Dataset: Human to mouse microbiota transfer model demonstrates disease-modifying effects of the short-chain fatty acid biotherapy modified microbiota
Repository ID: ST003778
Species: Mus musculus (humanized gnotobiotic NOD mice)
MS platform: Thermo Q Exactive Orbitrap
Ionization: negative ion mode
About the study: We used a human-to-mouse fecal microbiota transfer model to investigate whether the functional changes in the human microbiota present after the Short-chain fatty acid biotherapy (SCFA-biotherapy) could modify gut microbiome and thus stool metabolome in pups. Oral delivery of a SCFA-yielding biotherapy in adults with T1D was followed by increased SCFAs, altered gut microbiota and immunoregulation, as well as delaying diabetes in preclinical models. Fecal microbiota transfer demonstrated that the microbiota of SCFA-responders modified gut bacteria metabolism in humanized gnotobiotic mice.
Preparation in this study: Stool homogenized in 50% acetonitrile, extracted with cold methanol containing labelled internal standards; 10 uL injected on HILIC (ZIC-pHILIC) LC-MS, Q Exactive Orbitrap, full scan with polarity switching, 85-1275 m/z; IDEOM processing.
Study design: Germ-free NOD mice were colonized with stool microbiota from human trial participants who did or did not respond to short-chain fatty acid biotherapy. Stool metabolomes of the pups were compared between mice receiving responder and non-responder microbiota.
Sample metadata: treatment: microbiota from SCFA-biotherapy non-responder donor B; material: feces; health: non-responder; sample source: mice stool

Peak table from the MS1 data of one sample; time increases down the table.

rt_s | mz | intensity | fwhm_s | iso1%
1064 | 295.0491 | 9.0e5 | 18 | 11
1064 | 422.1780 | 3.8e5 | 24 | -
1067 | 330.0499 | 3.4e5 | 18 | -
1068 | 241.0120 | 1.2e6 | 14 | 8
1068 | 262.0567 | 7.8e5 | 24 | -
1068 | 534.1573 | 6.0e5 | 19 | -
1069 | 377.1675 | 7.1e5 | 19 | 19
1069 | 260.1251 | 3.8e5 | 16 | -
1070 | 454.2053 | 3.0e6 | 21 | 24
1070 | 205.0352 | 7.4e5 | 18 | 9
1071 | 387.1174 | 3.6e5 | 29 | 21
1072 | 246.0618 | 1.6e6 | 16 | 9
1072 | 238.9867 | 3.3e5 | 17 | -
1073 | 358.0893 | 8.2e5 | 19 | 16
1073 | 305.1468 | 4.7e5 | 14 | 14
1075 | 369.0675 | 6.7e5 | 18 | 14
1076 | 379.0927 | 1.1e6 | 18 | 13
1076 | 289.0688 | 4.5e5 | 15 | -
1076 | 423.1253 | 3.8e5 | 20 | -
1078 | 263.0409 | 6.4e5 | 17 | 11
1078 | 237.0404 | 3.9e5 | 22 | 13
1079 | 178.9655 | 1.7e6 | 14 | 4
1079 | 152.9862 | 5.9e5 | 13 | -
1080 | 274.0568 | 1.6e6 | 16 | 13
1080 | 380.0763 | 5.8e5 | 18 | -
1081 | 249.0044 | 3.5e5 | 19 | 13
1081 | 349.1612 | 3.2e5 | 26 | 17
1082 | 372.0938 | 3.3e5 | 12 | 17
1083 | 379.1719 | 4.6e5 | 17 | -
1085 | 231.0509 | 5.0e5 | 15 | -
1086 | 479.1990 | 2.9e6 | 26 | -
1086 | 514.3245 | 8.9e5 | 162 | -
1089 | 225.0074 | 1.3e6 | 14 | 7
1089 | 480.2022 | 6.2e5 | 25 | 22
1090 | 243.0179 | 2.0e6 | 19 | -
1093 | 381.1081 | 1.5e6 | 18 | 16
1093 | 339.0869 | 3.8e5 | 14 | 13
1094 | 359.1239 | 3.4e5 | 20 | 26
1095 | 96.9600 | 1.3e6 | 11 | -
1095 | 232.0459 | 4.1e5 | 20 | -
1097 | 244.1665 | 5.2e5 | 31 | -
1101 | 219.0509 | 3.9e5 | 31 | -
1102 | 344.0736 | 4.6e5 | 29 | 15
1102 | 363.0974 | 3.7e5 | 15 | 21
1103 | 168.9811 | 1.5e6 | 14 | 5
1103 | 241.0023 | 1.1e6 | 19 | -
1104 | 357.1394 | 1.1e6 | 21 | 17
1104 | 253.0022 | 7.2e5 | 16 | 9
1104 | 189.0404 | 3.9e5 | 17 | -
1106 | 297.0641 | 3.2e5 | 18 | -
1107 | 262.0567 | 1.3e6 | 24 | -
1107 | 244.0461 | 1.1e6 | 27 | 12
1107 | 433.1222 | 3.9e5 | 19 | -
1108 | 100.9855 | 2.5e6 | 471 | -
1111 | 193.0237 | 5.1e5 | 24 | -
1111 | 191.0127 | 4.9e5 | 18 | -
1111 | 212.9890 | 3.5e5 | 16 | 19
1112 | 230.9994 | 3.9e5 | 17 | 17
1115 | 205.0351 | 8.7e5 | 19 | 9
1116 | 96.9695 | 8.8e5 | 18 | -
1117 | 129.0192 | 9.0e5 | 17 | 7
1117 | 88.9879 | 8.0e5 | 4 | -
1117 | 337.0777 | 3.5e5 | 15 | -
1118 | 173.0090 | 3.1e6 | 16 | 8
1118 | 424.1504 | 4.5e5 | 24 | 18
1119 | 281.0306 | 1.5e6 | 18 | 13
1119 | 279.0178 | 1.4e6 | 15 | 11
1119 | 220.9760 | 9.4e5 | 23 | -
1119 | 111.0086 | 8.9e5 | 24 | -
1119 | 358.0893 | 6.1e5 | 30 | -
1119 | 268.0460 | 6.0e5 | 16 | -
1120 | 390.1151 | 1.1e6 | 28 | 13
1122 | 182.9967 | 9.9e5 | 14 | -
1122 | 301.0233 | 7.5e5 | 15 | 12
1122 | 198.9917 | 5.5e5 | 17 | -
1123 | 234.9916 | 4.4e5 | 19 | -
1124 | 260.0409 | 7.5e5 | 18 | -
1124 | 208.9760 | 3.4e5 | 15 | -
1125 | 175.0246 | 2.4e6 | 17 | 7
1125 | 88.9879 | 1.6e6 | 11 | -
1126 | 118.9419 | 2.1e6 | 23 | -
1126 | 376.0994 | 1.6e6 | 20 | 15
1127 | 194.9273 | 1.4e6 | 11 | -
1127 | 285.0283 | 1.0e6 | 17 | -
1127 | 98.9558 | 6.5e5 | 19 | -
1127 | 147.0298 | 4.5e5 | 15 | -
1127 | 158.9344 | 4.1e5 | 32 | -
1128 | 152.9175 | 7.9e5 | 22 | -
1128 | 216.9091 | 7.1e5 | 17 | -
1128 | 337.0232 | 4.2e5 | 14 | -
1130 | 355.0337 | 6.0e5 | 16 | 13
1130 | 264.0182 | 4.3e5 | 21 | -
1133 | 255.0179 | 3.3e5 | 17 | -
1134 | 248.0411 | 4.4e5 | 14 | -
1141 | 138.9706 | 1.3e6 | 14 | -
1143 | 291.1562 | 3.4e5 | 46 | 15
1144 | 317.0512 | 1.6e6 | 22 | -
1144 | 349.1615 | 1.5e6 | 22 | 16
1146 | 344.0735 | 4.7e5 | 18 | 14
1150 | 381.1082 | 1.3e6 | 19 | 16
1150 | 259.0128 | 4.4e5 | 17 | 9
1155 | 210.9917 | 1.6e6 | 14 | 6
1159 | 295.0491 | 5.3e5 | 17 | 11
1160 | 276.0273 | 5.5e5 | 18 | -
1163 | 261.0073 | 1.1e6 | 23 | -
1165 | 298.0237 | 4.1e5 | 15 | 11
1167 | 254.0128 | 1.1e6 | 18 | 14
1169 | 317.1465 | 6.7e5 | 23 | -
1174 | 96.9696 | 7.4e5 | 35 | -
1175 | 168.9812 | 3.2e6 | 13 | 4
1178 | 96.9600 | 1.7e6 | 22 | -
1181 | 302.0516 | 1.4e6 | 12 | 13
1184 | 197.0091 | 4.5e5 | 22 | -
1190 | 237.0074 | 7.7e5 | 11 | 9
1190 | 298.0237 | 5.2e5 | 12 | 11
1198 | 206.9967 | 3.4e5 | 11 | -
1199 | 313.1557 | 6.1e5 | 26 | 24
1201 | 96.9600 | 1.5e6 | 8 | -
1204 | 489.3026 | 4.0e5 | 160 | -
1205 | 96.9696 | 7.5e5 | 63 | -
1205 | 288.0360 | 7.3e5 | 9 | 11
1206 | 514.3243 | 1.3e6 | 161 | -
1215 | 740.4936 | 4.5e5 | 146 | -
1215 | 515.3274 | 3.9e5 | 161 | -
1216 | 487.3053 | 1.1e6 | 161 | 29
1216 | 713.4733 | 3.7e5 | 137 | -
1216 | 265.9974 | 3.6e5 | 12 | 8
1218 | 145.0977 | 5.7e5 | 48 | -
1219 | 261.0073 | 2.8e6 | 17 | 10
1219 | 308.1544 | 1.7e6 | 44 | -
1219 | 239.1014 | 3.7e5 | 45 | -
1221 | 231.9920 | 5.5e5 | 17 | 8
1229 | 334.0350 | 5.0e5 | 10 | -
1233 | 397.1030 | 1.0e6 | 14 | 16
1233 | 246.9413 | 3.5e5 | 8 | -
1239 | 96.9600 | 1.3e6 | 32 | -
1243 | 197.0091 | 2.6e6 | 14 | 9
1246 | 399.2360 | 3.7e5 | 11 | 17
1250 | 245.0124 | 6.0e5 | 12 | 11
1250 | 201.1356 | 3.5e5 | 15 | 10
1251 | 344.1823 | 6.5e5 | 13 | 17
1252 | 355.2097 | 8.1e5 | 12 | 18
1256 | 351.2035 | 3.7e5 | 13 | 19
1256 | 429.2465 | 3.2e5 | 17 | 22
1259 | 381.2134 | 4.4e5 | 12 | 21
1262 | 326.1718 | 9.3e5 | 21 | 17
1262 | 467.2234 | 4.4e5 | 14 | 23
1264 | 398.1928 | 6.8e5 | 14 | 19
1264 | 427.2305 | 5.6e5 | 21 | 22
1266 | 327.2035 | 9.3e5 | 11 | 15
1269 | 96.9599 | 1.2e6 | 36 | -
1269 | 416.2033 | 7.5e5 | 12 | -
1269 | 229.1191 | 5.4e5 | 18 | 12
1271 | 360.1766 | 5.5e5 | 12 | 18
1276 | 330.1669 | 4.9e5 | 13 | -
1279 | 161.0930 | 8.5e5 | 15 | 7
1279 | 345.1777 | 3.7e5 | 23 | 16
1279 | 478.2150 | 3.2e5 | 13 | 15
1280 | 342.1665 | 3.0e6 | 13 | 18
1282 | 237.1243 | 5.3e5 | 21 | 13
1282 | 435.2089 | 4.8e5 | 19 | -
1286 | 131.0824 | 7.4e5 | 13 | -
1286 | 244.1664 | 4.1e5 | 13 | 15
1288 | 287.1360 | 5.4e5 | 16 | -
1292 | 227.1147 | 8.4e5 | 18 | 9
1292 | 355.0928 | 3.9e5 | 17 | 17
1293 | 339.1290 | 8.9e5 | 16 | 14
1294 | 299.1362 | 4.2e5 | 13 | -
1306 | 116.9285 | 7.9e5 | 42 | -
1326 | 183.1250 | 5.4e5 | 25 | -
1328 | 273.1568 | 3.5e5 | 17 | 15
1333 | 219.0662 | 5.0e5 | 15 | 8
1335 | 96.9696 | 7.4e5 | 112 | -
1336 | 172.9578 | 4.7e5 | 141 | -
1361 | 330.9798 | 4.2e5 | 12 | 11
1364 | 270.9588 | 3.5e5 | 14 | 8
1406 | 174.1076 | 4.4e5 | 21 | 7
1409 | 131.0825 | 6.0e5 | 23 | 6
1409 | 195.0862 | 3.5e5 | 22 | -
1411 | 183.1125 | 4.1e5 | 21 | -
1557 | 164.9393 | 3.8e5 | 285 | -
1561 | 148.9618 | 3.4e5 | 351 | -
1569 | 190.9186 | 3.5e5 | 288 | -
1577 | 134.9611 | 5.2e5 | 425 | -
1601 | 256.8903 | 4.0e5 | 283 | -
1608 | 156.9430 | 1.6e6 | 444 | -
1616 | 222.9148 | 6.4e5 | 288 | -
1625 | 146.9658 | 1.4e6 | 7 | -
1625 | 167.9316 | 8.2e5 | 7 | -
1627 | 98.9667 | 7.4e5 | 10 | -
1627 | 293.1757 | 2.5e6 | 11 | 19
1627 | 96.9696 | 2.0e6 | 11 | -
1627 | 236.1051 | 7.3e5 | 9 | 12
1628 | 235.9534 | 1.9e6 | 9 | -
1628 | 208.9344 | 1.4e6 | 8 | -
1628 | 313.9307 | 5.9e5 | 9 | 16
1628 | 210.9314 | 5.3e5 | 8 | -
1628 | 111.0198 | 4.8e5 | 15 | -
1628 | 286.9116 | 3.6e5 | 7 | -
1628 | 232.9244 | 3.6e5 | 8 | -
